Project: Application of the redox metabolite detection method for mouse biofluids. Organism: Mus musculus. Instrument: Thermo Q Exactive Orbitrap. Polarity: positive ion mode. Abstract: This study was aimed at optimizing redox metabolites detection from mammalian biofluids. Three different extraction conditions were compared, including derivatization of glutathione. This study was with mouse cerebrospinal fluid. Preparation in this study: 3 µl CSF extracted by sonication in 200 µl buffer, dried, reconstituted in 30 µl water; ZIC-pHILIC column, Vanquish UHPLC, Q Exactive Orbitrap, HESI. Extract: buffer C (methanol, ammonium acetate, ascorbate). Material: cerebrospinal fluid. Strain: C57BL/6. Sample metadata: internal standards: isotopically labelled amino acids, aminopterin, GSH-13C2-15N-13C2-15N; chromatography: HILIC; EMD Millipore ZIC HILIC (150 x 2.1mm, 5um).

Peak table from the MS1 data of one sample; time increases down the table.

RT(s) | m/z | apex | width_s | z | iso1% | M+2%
1143 | 284.920 | 4.9e4 | 20 | - | - | -
1143 | 240.930 | 4.0e4 | 12 | - | - | -
1143 | 366.869 | 3.1e4 | 17 | - | - | -
1143 | 184.920 | 2.6e4 | 36 | - | - | -
1143 | 202.933 | 2.2e4 | 23 | - | - | -
1143 | 278.268 | 1.9e4 | 44 | - | - | -
1143 | 450.851 | 1.5e4 | 8 | - | - | -
1143 | 150.128 | 1.5e4 | 14 | - | - | -
1145 | 226.936 | 7.4e4 | 21 | - | - | -
1145 | 206.943 | 4.9e4 | 57 | - | - | -
1145 | 250.051 | 4.5e4 | 24 | - | - | -
1145 | 250.891 | 4.0e4 | 21 | - | - | -
1145 | 388.850 | 4.0e4 | 9 | - | - | -
1145 | 178.123 | 2.9e4 | 69 | - | - | -
1145 | 214.032 | 2.7e4 | 53 | - | - | -
1145 | 132.102 | 2.5e4 | 140 | - | - | -
1145 | 136.076 | 2.4e4 | 231 | - | - | -
1145 | 262.912 | 2.0e4 | 12 | - | - | -
1145 | 114.111 | 1.6e4 | 29 | - | - | -
1145 | 466.828 | 1.5e4 | 33 | - | - | -
1145 | 116.071 | 1.4e4 | 27 | - | - | -
1146 | 290.884 | 3.7e4 | 26 | - | - | -
1146 | 346.894 | 3.7e4 | 12 | - | - | -
1146 | 306.902 | 3.5e4 | 9 | - | - | -
1146 | 557.246 | 2.9e4 | 60 | - | - | -
1146 | 332.900 | 2.8e4 | 11 | - | - | -
1146 | 183.138 | 2.5e4 | 36 | - | - | -
1146 | 280.923 | 2.2e4 | 11 | - | - | -
1146 | 494.815 | 2.0e4 | 8 | - | - | -
1148 | 586.785 | 5.4e4 | 17 | - | - | -
1148 | 312.907 | 4.8e4 | 42 | - | - | -
1148 | 398.872 | 3.6e4 | 17 | - | - | -
1148 | 412.866 | 2.9e4 | 11 | - | - | -
1148 | 485.828 | 2.8e4 | 9 | - | - | -
1148 | 464.843 | 2.7e4 | 14 | - | - | -
1148 | 237.169 | 2.0e4 | 11 | - | - | -
1148 | 272.914 | 1.9e4 | 11 | - | - | -
1148 | 550.217 | 1.7e4 | 26 | - | - | -
1148 | 145.122 | 1.7e4 | 18 | - | - | -
1148 | 96.044 | 1.6e4 | 12 | - | - | -
1148 | 221.074 | 1.6e4 | 21 | - | - | -
1149 | 454.842 | 4.4e4 | 17 | - | - | -
1149 | 480.821 | 3.5e4 | 24 | - | - | -
1149 | 478.838 | 3.5e4 | 11 | - | - | -
1149 | 358.879 | 3.4e4 | 20 | - | - | -
1149 | 549.802 | 3.4e4 | 14 | - | - | -
1149 | 692.748 | 2.9e4 | 14 | - | - | -
1149 | 396.847 | 2.7e4 | 12 | - | - | -
1149 | 676.768 | 2.6e4 | 11 | - | - | -
1149 | 728.749 | 2.5e4 | 8 | - | - | -
1149 | 356.855 | 2.5e4 | 18 | - | - | -
1149 | 539.163 | 2.4e4 | 311 | - | - | -
1149 | 570.808 | 2.3e4 | 15 | - | - | -
1149 | 183.149 | 2.3e4 | 17 | - | - | -
1149 | 227.200 | 2.2e4 | 74 | - | - | -
1149 | 316.905 | 2.0e4 | 14 | - | - | -
1149 | 240.096 | 1.8e4 | 15 | - | - | -
1149 | 226.904 | 1.7e4 | 8 | - | - | -
1149 | 152.071 | 1.5e4 | 11 | - | - | -
1151 | 551.812 | 6.5e4 | 26 | - | - | -
1151 | 584.797 | 6.0e4 | 26 | - | - | -
1151 | 378.879 | 5.9e4 | 17 | - | - | -
1151 | 418.871 | 5.7e4 | 27 | - | - | -
1151 | 352.899 | 5.4e4 | 18 | - | - | -
1151 | 524.836 | 4.7e4 | 23 | - | - | -
1151 | 652.757 | 4.6e4 | 18 | - | - | -
1151 | 170.117 | 1.8e4 | 20 | - | - | -
1151 | 782.735 | 1.8e4 | 12 | - | - | -
1152 | 484.843 | 6.0e4 | 26 | - | - | -
1152 | 602.783 | 2.5e4 | 12 | - | - | -
1152 | 785.734 | 2.4e4 | 17 | - | - | -
1152 | 96.081 | 1.9e4 | 56 | - | - | -
1152 | 550.813 | 1.9e4 | 45 | - | - | -
1154 | 590.806 | 4.3e4 | 18 | - | - | -
1154 | 796.724 | 2.6e4 | 8 | - | - | -
1154 | 496.819 | 2.4e4 | 8 | - | - | -
1154 | 656.776 | 2.0e4 | 11 | - | - | -
1154 | 150.091 | 1.9e4 | 17 | - | - | -
1155 | 531.815 | 7.5e4 | 18 | - | - | -
1155 | 498.830 | 7.2e4 | 30 | - | - | -
1155 | 444.851 | 4.6e4 | 21 | - | - | -
1155 | 637.778 | 3.8e4 | 20 | - | - | -
1155 | 604.794 | 3.7e4 | 29 | - | - | -
1155 | 752.761 | 3.3e4 | 11 | - | - | -
1155 | 164.136 | 2.8e4 | 21 | - | - | -
1155 | 827.727 | 2.5e4 | 14 | - | - | -
1155 | 261.120 | 2.3e4 | 24 | - | - | -
1155 | 251.046 | 2.3e4 | 315 | - | - | -
1155 | 185.092 | 2.2e4 | 29 | - | - | -
1155 | 133.101 | 1.6e4 | 11 | - | - | -
1157 | 774.743 | 4.6e4 | 26 | - | - | -
1157 | 805.756 | 2.7e4 | 47 | - | - | -
1157 | 137.025 | 2.4e4 | 36 | - | - | -
1157 | 869.709 | 2.4e4 | 12 | - | - | -
1157 | 173.117 | 2.2e4 | 18 | - | - | -
1157 | 476.198 | 1.9e4 | 41 | - | - | -
1158 | 164.107 | 1.9e4 | 15 | - | - | -
1158 | 217.180 | 1.9e4 | 80 | - | - | -
1158 | 326.146 | 1.7e4 | 26 | - | - | -
1160 | 273.167 | 3.8e4 | 56 | - | - | -
1160 | 251.070 | 2.3e4 | 74 | - | - | -
1161 | 166.975 | 4.6e4 | 45 | - | - | -
1161 | 783.774 | 3.0e4 | 44 | - | - | -
1161 | 719.301 | 2.9e4 | 12 | - | - | -
1161 | 158.118 | 2.8e4 | 11 | - | - | -
1161 | 509.849 | 2.2e4 | 33 | - | - | -
1161 | 173.079 | 2.0e4 | 17 | - | - | -
1163 | 626.788 | 4.0e4 | 47 | - | - | -
1163 | 857.737 | 3.4e4 | 45 | - | - | -
1163 | 856.265 | 3.0e4 | 30 | - | - | -
1163 | 137.071 | 2.5e4 | 15 | - | - | -
1163 | 172.097 | 2.4e4 | 354 | - | - | -
1163 | 604.321 | 2.2e4 | 20 | - | - | -
1164 | 877.746 | 6.9e4 | 42 | - | - | -
1164 | 163.112 | 2.2e4 | 35 | - | - | -
1166 | 477.846 | 6.8e4 | 36 | - | - | -
1166 | 912.693 | 4.0e4 | 48 | - | - | -
1166 | 901.700 | 3.9e4 | 45 | - | - | -
1166 | 542.821 | 2.9e4 | 18 | - | - | -
1166 | 553.311 | 2.6e4 | 12 | - | - | -
1166 | 876.274 | 2.5e4 | 17 | - | - | -
1166 | 730.293 | 2.1e4 | 15 | - | - | -
1166 | 688.303 | 2.0e4 | 23 | - | - | -
1167 | 773.756 | 5.2e4 | 44 | - | - | -
1167 | 919.737 | 4.0e4 | 42 | - | - | -
1167 | 939.747 | 3.9e4 | 42 | - | - | -
1167 | 899.727 | 3.5e4 | 44 | - | - | -
1167 | 930.728 | 3.5e4 | 30 | - | - | -
1167 | 116.107 | 3.2e4 | 95 | - | - | -
1167 | 710.283 | 3.0e4 | 14 | - | - | -
1167 | 175.112 | 2.9e4 | 53 | - | - | -
1167 | 170.950 | 2.8e4 | 35 | - | - | -
1167 | 868.729 | 2.7e4 | 14 | - | - | -
1167 | 213.185 | 2.6e4 | 80 | - | - | -
1167 | 739.311 | 2.4e4 | 14 | - | - | -
1167 | 805.257 | 2.1e4 | 15 | - | - | -
1167 | 73.196 | 1.7e4 | 12 | - | - | -
1169 | 795.737 | 6.4e4 | 38 | - | - | -
1169 | 954.683 | 6.3e4 | 48 | - | - | -
1169 | 846.746 | 5.4e4 | 36 | - | - | -
1169 | 659.777 | 5.1e4 | 51 | 1 | 38 | -
1169 | 822.741 | 4.9e4 | 50 | - | - | -
1169 | 183.102 | 2.8e4 | 275 | - | - | -
1169 | 118.050 | 2.8e4 | 170 | - | - | -
1169 | 593.805 | 2.7e4 | 38 | - | - | -
1169 | 741.284 | 2.5e4 | 30 | - | - | -
1170 | 908.746 | 6.2e4 | 33 | - | - | -
1170 | 601.846 | 6.0e4 | 44 | - | - | -
1170 | 753.745 | 4.6e4 | 44 | - | - | -
1170 | 274.925 | 3.2e4 | 11 | - | - | -
1170 | 781.301 | 3.1e4 | 30 | - | - | -
1170 | 792.293 | 3.1e4 | 42 | - | - | -
1170 | 200.172 | 2.7e4 | 36 | - | - | -
1170 | 686.198 | 2.2e4 | 15 | - | - | -
1170 | 834.284 | 2.2e4 | 9 | - | - | -
1170 | 559.855 | 2.1e4 | 17 | - | - | -
1170 | 145.122 | 1.9e4 | 15 | - | - | -
1172 | 835.756 | 7.5e4 | 35 | - | - | -
1172 | 128.965 | 3.1e4 | 26 | - | - | -
1172 | 677.311 | 2.6e4 | 24 | 2 | 131 | -
1172 | 659.275 | 2.1e4 | 26 | - | - | -
1172 | 129.127 | 1.8e4 | 14 | - | - | -
1173 | 128.960 | 7.8e4 | 32 | - | - | -
1173 | 128.915 | 6.2e4 | 17 | - | - | -
1173 | 128.943 | 3.0e4 | 27 | - | - | -
1173 | 241.154 | 2.7e4 | 12 | - | - | -
1173 | 84.964 | 2.5e4 | 14 | - | - | -
1173 | 164.136 | 2.3e4 | 12 | - | - | -
1173 | 223.169 | 2.0e4 | 18 | - | - | -
1173 | 128.969 | 1.7e4 | 14 | - | - | -
1175 | 685.828 | 6.9e4 | 45 | - | - | -
1175 | 128.946 | 5.8e4 | 33 | - | - | -
1175 | 526.830 | 2.8e4 | 57 | - | - | -
1175 | 712.258 | 2.6e4 | 9 | - | - | -
1175 | 750.301 | 2.2e4 | 20 | 2 | 77 | -
1176 | 212.936 | 6.8e4 | 33 | - | - | -
1176 | 674.836 | 5.3e4 | 26 | - | - | -
1176 | 784.736 | 4.6e4 | 14 | - | - | -
1176 | 647.781 | 4.6e4 | 36 | - | - | -
1176 | 382.878 | 4.4e4 | 39 | - | - | -
1176 | 528.855 | 3.8e4 | 12 | - | - | -
1176 | 655.831 | 3.6e4 | 35 | - | - | -
1176 | 274.897 | 2.9e4 | 23 | - | - | -
1176 | 235.154 | 1.7e4 | 11 | - | - | -
1176 | 73.196 | 1.7e4 | 21 | - | - | -
1178 | 897.757 | 7.1e4 | 44 | - | - | -
1178 | 731.754 | 5.0e4 | 45 | - | - | -
1178 | 234.930 | 4.2e4 | 14 | - | - | -
1178 | 941.718 | 3.3e4 | 24 | - | - | -
1178 | 666.320 | 2.7e4 | 33 | - | - | -
1178 | 84.044 | 2.5e4 | 20 | - | - | -
1178 | 595.302 | 2.3e4 | 14 | - | - | -
1178 | 867.256 | 2.1e4 | 20 | - | - | -
1179 | 837.728 | 7.5e4 | 45 | - | - | -
1179 | 727.819 | 5.9e4 | 56 | - | - | -
1179 | 497.855 | 5.5e4 | 29 | - | - | -
1179 | 950.737 | 5.1e4 | 44 | - | - | -
1179 | 800.810 | 5.1e4 | 48 | - | - | -
1179 | 572.821 | 5.0e4 | 24 | - | - | -
1179 | 413.859 | 4.4e4 | 42 | - | - | -
